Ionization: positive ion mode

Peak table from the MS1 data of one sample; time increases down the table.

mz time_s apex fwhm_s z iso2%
420.021 33 4.8e3 3 - -
331.045 33 4.6e3 1 - -
415.045 33 4.5e3 2 - -
370.048 33 4.4e3 1 - -
223.008 33 3.9e3 4 - -
177.549 33 3.8e3 2 - -
387.006 33 2.7e4 2 1 -
484.975 33 1.3e4 2 1 -
287.981 33 9.2e3 2 - -
750.055 33 8.1e3 2 - -
324.058 33 7.4e3 2 - -
499.986 33 7.4e3 2 - -
461.054 33 7.3e3 3 - -
239.022 33 7.0e3 2 - -
428.028 33 6.4e3 3 - -
214.519 33 6.2e3 3 - -
153.058 33 5.9e3 2 - -
244.971 33 4.6e3 2 - -
192.160 33 3.9e3 2 - -
246.527 33 3.8e3 3 - -
237.027 33 3.0e4 3 - -
110.976 33 2.9e4 3 - -
170.013 33 2.3e4 3 - -
128.986 33 2.0e4 2 - -
136.026 33 2.0e4 2 - -
309.049 33 1.7e4 2 1 -
405.010 33 1.0e4 3 - -
173.012 33 8.9e3 2 - -
697.096 33 8.5e3 1 - -
735.046 33 8.1e3 2 1 -
252.988 33 7.5e3 3 - -
154.035 33 7.0e3 3 - -
477.034 33 5.6e3 2 - -
256.990 33 5.5e3 4 - -
155.030 33 5.4e3 1 - -
316.989 33 5.2e3 3 - -
260.043 33 4.6e3 2 - -
146.997 33 4.3e3 2 - -
210.984 33 3.9e3 3 - -
293.072 33 3.8e3 2 - -
433.005 33 3.6e3 3 - -
226.961 34 3.0e4 3 - -
113.964 34 3.0e4 34 1 5
297.015 34 1.1e4 2 - -
555.027 34 6.3e3 2 1 -
315.025 34 5.2e3 2 - -
185.029 34 4.0e3 2 - -
304.957 34 3.7e3 2 - -
188.024 34 2.0e4 3 - -
204.380 34 1.8e4 1 - -
145.051 34 1.2e4 2 - -
206.128 34 8.4e3 2 - -
144.103 34 4.8e3 3 - -
172.044 34 3.8e3 1 - -
134.118 34 1.6e4 2 - -
346.997 34 1.3e4 3 - -
393.011 34 4.7e3 3 - -
158.504 34 4.4e3 3 - -
135.029 34 8.2e3 4 - -
96.045 34 6.9e3 2 - -
302.971 34 6.2e3 4 - -
406.148 34 6.0e3 3 - -
337.056 34 5.6e3 1 - -
285.981 34 5.5e3 3 - -
87.027 35 5.4e3 2 - -
324.043 35 2.2e4 2 1 -
523.038 35 9.9e3 3 - -
313.052 35 8.5e3 3 - -
249.046 35 5.6e3 4 - -
283.034 35 3.8e3 3 - -
341.056 35 4.5e3 2 - -
538.048 35 4.0e3 3 - -
393.020 35 3.8e3 2 - -
272.970 36 3.0e4 5 - -
357.036 36 2.5e4 2 - -
193.003 36 2.4e4 3 - -
311.030 36 2.2e4 2 1 -
156.020 36 1.3e4 2 2 -
120.019 36 9.8e3 3 1 -
300.010 36 9.2e3 2 - -
401.060 36 7.1e3 2 - -
288.029 36 6.9e3 2 - -
138.671 36 6.7e3 1 - -
291.999 36 5.9e3 2 - -
94.040 36 5.8e3 3 - -
341.061 36 5.7e3 3 1 -
358.044 36 5.6e3 2 - -
499.025 36 5.1e3 3 - -
327.002 36 4.7e3 1 - -
290.978 36 3.8e3 5 - -
177.028 36 3.7e3 3 - -
207.019 36 3.6e3 2 - -
205.021 36 2.5e4 2 - -
409.001 36 2.4e4 3 1 -
374.029 36 2.0e4 2 - -
295.064 36 1.3e4 3 - -
236.970 36 9.9e3 2 - -
117.520 36 9.4e3 3 - -
160.029 36 8.8e3 3 - -
108.514 36 7.5e3 3 - -
206.028 36 6.0e3 2 - -
88.000 36 4.8e3 3 - -
216.020 36 4.6e3 3 - -
237.989 36 1.7e4 3 - -
239.009 36 6.0e3 3 - -
347.022 37 4.8e3 3 - -
404.013 37 5.2e3 4 - -
139.987 38 4.4e3 14 - -
241.029 38 3.7e3 3 - -
229.155 38 1.3e4 3 - -
110.009 39 1.9e4 3 - -
134.117 39 5.0e3 22 - -
298.039 39 5.5e3 7 - -
150.077 40 9.6e3 3 - -
282.119 40 2.8e4 3 1 -
405.208 40 5.4e3 3 - -
395.008 40 5.3e3 3 - -
136.015 41 2.8e4 3 - -
236.995 41 2.7e4 4 - -
297.042 41 1.8e4 3 - -
167.998 41 1.3e4 3 - -
209.024 41 1.1e4 3 1 -
265.973 41 5.8e3 4 - -
366.033 41 5.7e3 3 1 -
304.034 41 5.2e3 4 - -
327.067 41 5.2e3 3 - -
288.962 41 5.2e3 4 - -
432.959 41 4.8e3 3 - -
449.076 41 4.8e3 2 - -
306.993 41 4.0e3 4 - -
497.149 41 3.9e3 5 1 -
313.015 41 3.7e3 3 - -
125.517 41 3.6e3 4 - -
297.038 41 1.8e4 3 - -
84.045 41 1.3e4 3 - -
320.031 41 1.3e4 3 - -
273.041 41 1.2e4 3 - -
229.976 41 1.0e4 3 - -
343.044 41 9.5e3 3 - -
258.031 41 8.8e3 4 - -
426.080 41 7.8e3 2 1 -
255.026 41 6.9e3 3 - -
315.049 41 6.8e3 3 - -
257.059 41 6.3e3 4 - -
121.991 41 6.1e3 3 - -
91.019 41 5.9e3 4 - -
487.017 41 5.1e3 3 - -
100.024 41 5.0e3 4 - -
163.018 41 4.8e3 3 - -
135.029 41 4.5e3 3 - -
223.032 41 4.1e3 5 - -
338.046 41 4.0e3 3 - -
417.999 41 3.7e3 3 - -
464.028 41 3.6e3 3 1 -
232.013 41 1.5e4 4 - -
227.035 41 1.2e4 3 - -
273.038 41 1.2e4 3 - -
198.024 41 7.0e3 4 - -
140.001 41 5.9e3 3 - -
239.050 41 5.1e3 4 - -
449.068 41 3.8e3 2 - -
241.153 42 1.1e4 5 - -
279.096 42 5.9e3 4 - -
165.049 42 4.9e3 8 - -
218.980 43 4.0e3 4 - -
128.951 43 1.7e4 79 - -
249.152 44 2.2e4 5 1 -
236.070 44 1.6e4 3 - -
154.991 44 6.3e3 23 - -
258.946 45 3.9e3 5 - -
167.013 45 4.8e3 13 - -
187.056 45 3.8e3 16 - -
236.073 46 1.7e4 6 - -
185.023 46 3.7e3 8 - -
236.999 46 4.7e3 4 - -
236.070 47 1.7e4 3 - -
206.048 47 1.4e4 5 1 -
151.033 47 4.0e3 4 - -
218.151 47 6.5e3 22 - -
79.019 47 4.8e3 22 - -
218.977 47 4.4e3 3 - -
257.979 47 3.5e3 11 - -
118.123 48 5.4e3 8 - -
171.535 48 1.4e4 6 - -
181.026 48 6.7e3 4 - -
346.018 48 6.5e3 6 - -
152.057 49 3.0e4 9 - -
113.035 49 2.0e4 6 - -
380.996 49 5.3e3 6 1 -
264.051 49 4.7e3 5 2 -
203.008 49 1.4e4 4 - -
162.530 49 1.0e4 6 2 -
347.038 49 5.4e3 5 - -
261.057 49 1.2e4 7 - -
313.051 49 9.2e3 6 - -
196.987 49 4.7e3 6 - -
210.019 49 4.6e3 6 - -
269.160 49 4.4e3 3 - -
213.124 50 6.7e3 4 - -
192.009 50 6.2e3 6 - -
464.095 51 1.3e4 3 1 -
200.129 51 5.1e3 4 - -
109.065 51 4.8e3 4 - -
77.039 51 4.1e3 4 - -
204.063 51 1.7e4 4 - -
118.066 51 1.5e4 4 - -
317.999 51 1.3e4 4 1 -
121.065 51 1.3e4 4 1 -
220.026 51 6.8e3 4 - -
250.054 51 6.0e3 3 - -
349.986 51 5.8e3 5 - -
499.069 51 3.7e3 3 - -
401.101 51 1.8e4 3 1 -
117.057 51 5.3e3 4 - -
103.055 51 5.0e3 4 - -
241.156 51 4.9e3 9 - -
107.050 51 3.6e3 4 - -
485.053 51 3.6e3 4 - -
220.029 52 6.8e3 4 - -
327.033 52 3.0e4 5 1 -
236.070 53 1.4e4 4 - -
170.012 53 4.6e3 3 - -
344.058 54 7.9e3 6 1 -
360.025 54 7.7e3 5 - -
180.516 54 5.7e3 6 - -
189.522 54 4.4e3 5 - -
189.007 54 1.2e4 3 - -
279.092 54 7.6e3 17 - -
319.153 54 3.8e3 2 - -
216.056 55 2.9e4 3 - -
322.076 55 8.6e3 5 - -
301.142 55 4.5e3 3 - -
233.043 55 4.5e3 2 - -
347.149 55 4.4e3 3 - -
234.065 55 4.0e3 2 - -
200.077 55 3.9e3 3 - -
275.094 55 3.8e3 3 - -
270.131 56 9.0e3 6 - -
211.058 56 5.5e3 6 - -
118.123 57 4.2e3 4 - -
233.115 57 1.2e4 2 - -
220.026 57 4.0e3 2 - -
231.907 58 3.8e3 5 - -
176.038 58 3.7e3 3 - -
170.066 58 4.3e3 7 2 -
234.065 59 1.2e4 4 - -
233.046 59 1.1e4 4 - -
200.077 59 1.0e4 4 - -
385.128 59 9.1e3 6 - -
454.215 59 9.1e3 3 - -
268.020 59 6.6e3 2 - -
416.259 59 5.1e3 2 1 30
301.646 59 4.0e3 3 - -
568.158 59 3.8e3 4 - -
347.149 60 2.9e4 3 1 -
319.155 60 2.4e4 3 - -
470.185 60 2.2e4 3 - -
399.112 60 1.7e4 3 - -
364.140 60 1.0e4 3 1 -
275.090 60 7.0e3 4 - -
488.196 60 6.9e3 3 1 -
331.173 60 6.2e3 3 - -
360.181 60 6.2e3 4 - -
462.199 60 5.9e3 3 2 -
317.114 60 5.2e3 3 - -
286.030 60 5.1e3 4 - -
421.093 60 4.9e3 3 - -
516.188 60 4.8e3 3 - -
623.262 60 4.2e3 2 1 -
385.663 60 4.1e3 3 - -
341.137 60 3.9e3 4 - -
568.150 60 3.7e3 4 1 -
251.055 60 3.6e3 4 - -
320.120 60 3.6e3 2 2 -
323.126 60 4.8e3 3 - -
403.104 60 4.7e3 3 1 -
229.087 60 3.9e3 4 - -
300.006 60 8.6e3 4 - -
88.952 61 2.4e4 1 - -
77.038 61 2.0e4 2 - -
198.941 61 1.5e4 2 1 -
91.054 61 1.1e4 1 - -
231.908 61 9.7e3 11 - -
151.035 61 8.0e3 53 - -
258.946 61 5.4e3 2 - -
279.092 62 7.4e3 41 - -
255.942 63 6.3e3 4 - -
220.023 64 4.5e3 3 - -
126.993 65 3.6e3 3 - -
189.007 66 6.5e3 3 - -
236.999 66 4.2e3 11 - -
375.222 66 3.8e3 5 1 -
331.142 66 3.8e3 5 - -
241.156 67 5.3e3 12 - -
257.979 67 5.4e3 5 - -
185.023 67 5.1e3 7 - -
265.086 69 5.2e3 3 - -
311.123 69 5.3e3 5 - -
218.977 69 4.6e3 14 - -
130.967 69 1.5e4 77 - -
159.969 69 1.0e4 53 - -
220.023 70 5.6e3 4 - -
126.995 70 4.1e3 3 - -
141.959 72 2.9e4 76 - -
156.041 72 7.4e3 47 2 -
236.073 73 2.6e4 8 - -
255.010 73 3.7e3 13 - -
176.555 73 3.9e3 26 - -
236.070 74 2.9e4 4 - -
184.003 74 5.0e3 37 - -
272.933 74 4.6e3 2 - -
129.979 74 3.8e3 12 - -
268.103 74 1.2e4 4 - -
153.066 74 3.8e3 4 - -
158.028 75 2.9e4 78 - -
272.936 75 4.5e3 2 - -
136.062 75 1.1e4 6 - -
241.156 76 3.9e3 8 - -
101.950 76 3.7e3 61 - -
348.070 76 2.4e4 5 1 -
130.016 76 3.6e3 6 - -
272.933 76 4.4e3 3 - -
112.006 78 4.7e3 75 - -
218.148 78 1.4e4 5 - -
272.936 78 4.9e3 2 - -
239.966 79 3.7e3 7 - -
236.999 80 4.3e3 8 - -
236.070 80 2.9e4 6 - -
111.010 80 4.7e3 74 - -
257.979 80 6.1e3 2 - -
139.987 80 4.7e3 107 - -
232.927 80 5.6e3 35 - -
255.010 81 3.9e3 7 - -
110.009 81 2.8e4 72 - -
298.042 81 8.7e3 54 - -
255.945 81 7.7e3 35 - -
185.115 82 6.1e3 17 - -
231.907 82 5.2e3 11 - -
257.975 83 6.0e3 3 - -
322.055 87 4.9e3 6 - -
388.041 87 4.9e3 7 1 -
306.081 87 1.7e4 7 - -
284.099 87 1.4e4 6 - -
574.161 87 1.2e4 5 1 -
354.043 87 5.0e3 7 - -
193.003 87 7.7e3 6 - -
412.078 87 6.3e3 6 - -
483.002 87 4.7e3 4 - -
222.040 87 3.7e3 4 - -
371.050 88 1.3e4 6 1 -
559.391 88 9.9e3 3 - -
229.152 88 9.4e3 5 1 -
269.089 88 8.5e3 6 - -
370.030 88 6.1e3 6 - -
135.030 88 4.8e3 6 - -
337.062 88 4.4e3 6 - -
638.111 88 4.1e3 4 1 -
220.999 88 2.8e4 6 - -
159.028 88 1.7e4 8 - -
119.035 88 1.2e4 6 - -
269.086 88 7.9e3 6 - -
412.073 88 6.8e3 5 - -
237.989 88 6.3e3 7 - -
429.067 88 6.2e3 7 - -
154.022 88 5.9e3 6 2 -
153.059 88 5.2e3 5 - -
205.021 88 4.5e3 6 - -
220.026 88 3.9e3 3 - -
309.043 89 7.4e3 9 - -
195.966 90 4.4e3 4 - -
236.999 90 4.0e3 5 - -
141.001 91 2.2e4 2 - -
88.951 91 2.0e4 2 - -
198.940 91 1.8e4 1 - -
77.038 91 1.7e4 1 - -
375.196 91 1.6e4 2 - -
188.920 91 1.3e4 1 - -
88.022 91 1.3e4 1 - -
100.112 91 1.3e4 1 - -
318.879 91 1.2e4 3 - -
220.876 91 1.0e4 2 - -
231.909 91 9.1e3 23 - -
182.985 92 4.1e3 53 - -
167.549 92 3.6e3 44 - -
195.963 93 5.1e3 23 - -
185.115 94 5.9e3 9 - -
257.975 96 5.5e3 4 - -
236.995 96 4.1e3 3 - -
255.942 97 7.2e3 4 - -
220.026 97 5.5e3 3 - -
272.933 97 5.0e3 18 - -
298.042 98 8.4e3 21 - -
126.994 98 3.7e3 8 - -
272.936 98 4.6e3 3 - -
218.977 99 4.5e3 21 - -
173.078 99 9.7e3 5 - -
289.927 100 3.6e3 30 - -
272.933 101 4.4e3 7 - -
290.085 101 4.4e3 5 - -
272.936 102 4.7e3 3 - -
